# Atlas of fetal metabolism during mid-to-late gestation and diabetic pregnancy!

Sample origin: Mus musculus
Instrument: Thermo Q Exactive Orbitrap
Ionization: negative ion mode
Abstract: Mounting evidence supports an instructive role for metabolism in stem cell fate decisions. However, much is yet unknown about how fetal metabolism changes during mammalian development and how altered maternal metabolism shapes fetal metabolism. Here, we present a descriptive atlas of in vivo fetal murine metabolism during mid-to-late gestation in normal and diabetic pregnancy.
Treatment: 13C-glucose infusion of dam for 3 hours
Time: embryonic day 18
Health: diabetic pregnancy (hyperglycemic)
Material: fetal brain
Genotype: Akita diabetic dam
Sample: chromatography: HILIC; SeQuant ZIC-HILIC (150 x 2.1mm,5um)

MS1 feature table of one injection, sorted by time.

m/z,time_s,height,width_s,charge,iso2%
116.958,177,4.2e4,301,-,-
217.002,177,4.0e4,39,-,-
133.990,177,4.0e4,33,-,-
215.102,177,3.3e4,55,-,-
184.951,177,2.6e4,104,-,-
167.044,177,2.3e4,46,-,-
152.044,177,2.2e4,36,-,-
192.031,177,1.7e4,39,-,-
218.999,177,1.4e4,30,-,-
173.956,177,1.4e4,59,-,-
156.941,177,1.3e4,75,-,-
168.998,177,1.3e4,17,-,-
290.061,180,5.4e4,33,-,-
182.932,180,3.6e4,36,-,-
397.170,180,3.3e4,27,-,-
158.044,180,3.2e4,52,-,-
263.042,180,2.7e4,29,-,-
166.045,180,2.5e4,78,-,-
138.940,180,1.9e4,132,-,-
100.039,180,1.6e4,94,-,-
164.984,180,1.4e4,23,-,-
438.152,180,1.3e4,16,-,-
320.893,180,1.1e4,68,-,-
168.028,180,1.0e4,36,-,-
244.904,180,1.0e4,20,-,-
227.065,184,1.5e5,32,1,-
106.942,184,3.3e4,39,-,-
310.114,184,2.7e4,39,-,-
284.087,184,2.6e4,36,-,-
460.190,184,2.3e4,16,-,-
103.918,184,2.2e4,43,-,-
281.088,184,1.8e4,43,-,-
249.048,184,1.8e4,29,-,-
197.956,184,1.5e4,78,-,-
325.105,184,1.5e4,26,-,-
226.047,184,1.1e4,26,-,-
446.175,187,1.3e5,29,1,-
223.074,187,4.2e4,46,-,-
222.075,187,3.4e4,49,-,-
314.134,187,1.5e4,52,-,-
264.089,187,1.5e4,75,-,-
186.039,187,1.4e4,26,-,-
163.070,190,6.3e4,42,1,-
149.045,190,5.1e4,42,-,-
198.952,190,5.1e4,234,1,-
255.087,190,4.2e4,52,-,-
218.065,190,3.7e4,58,-,-
254.078,190,3.3e4,39,-,-
218.140,190,2.6e4,48,-,-
182.044,190,2.5e4,39,-,-
218.015,190,2.5e4,39,-,-
218.186,190,2.2e4,42,-,-
261.042,190,2.0e4,45,-,-
166.080,190,1.6e4,36,-,-
445.197,190,1.4e4,29,-,-
256.076,190,1.3e4,26,-,-
410.039,190,1.2e4,81,-,-
184.891,190,1.2e4,36,-,-
225.075,190,9.8e3,26,-,-
72.007,190,9.6e3,26,-,-
281.097,193,1.4e5,42,1,-
218.093,193,4.1e4,52,-,-
179.033,193,2.3e4,35,-,-
346.047,193,1.7e4,33,-,-
218.075,193,1.5e4,23,-,-
407.144,193,1.2e4,35,-,-
259.012,193,1.2e4,20,-,-
392.029,193,1.1e4,39,-,-
72.968,193,1.0e4,68,-,-
163.016,197,1.1e5,29,-,-
215.065,197,7.5e4,49,-,-
451.170,197,4.1e4,39,-,-
456.232,197,3.2e4,39,-,-
208.027,197,2.9e4,32,-,-
459.193,197,2.8e4,29,-,-
252.086,197,2.7e4,46,-,-
220.934,197,2.3e4,123,-,-
219.099,197,2.0e4,55,-,-
225.086,197,1.5e4,81,-,-
195.031,197,1.2e4,23,-,-
71.048,197,1.0e4,29,-,-
399.055,197,1.0e4,23,-,-
429.126,197,1.0e4,19,-,-
212.000,200,1.4e5,19,-,-
392.066,200,1.0e5,33,1,-
262.066,200,6.4e4,39,-,-
218.091,200,5.0e4,52,-,-
309.111,200,4.5e4,52,-,-
146.080,200,3.3e4,52,-,-
216.069,200,2.3e4,39,-,-
321.079,200,2.3e4,36,-,-
136.005,200,2.0e4,32,-,-
218.087,200,1.7e4,42,-,-
218.057,200,1.6e4,19,-,-
232.923,200,1.4e4,46,-,-
336.896,200,1.4e4,55,-,-
218.084,200,1.1e4,29,-,-
200.001,200,1.1e4,45,-,-
90.017,203,9.9e4,39,-,-
429.188,203,9.4e4,42,1,-
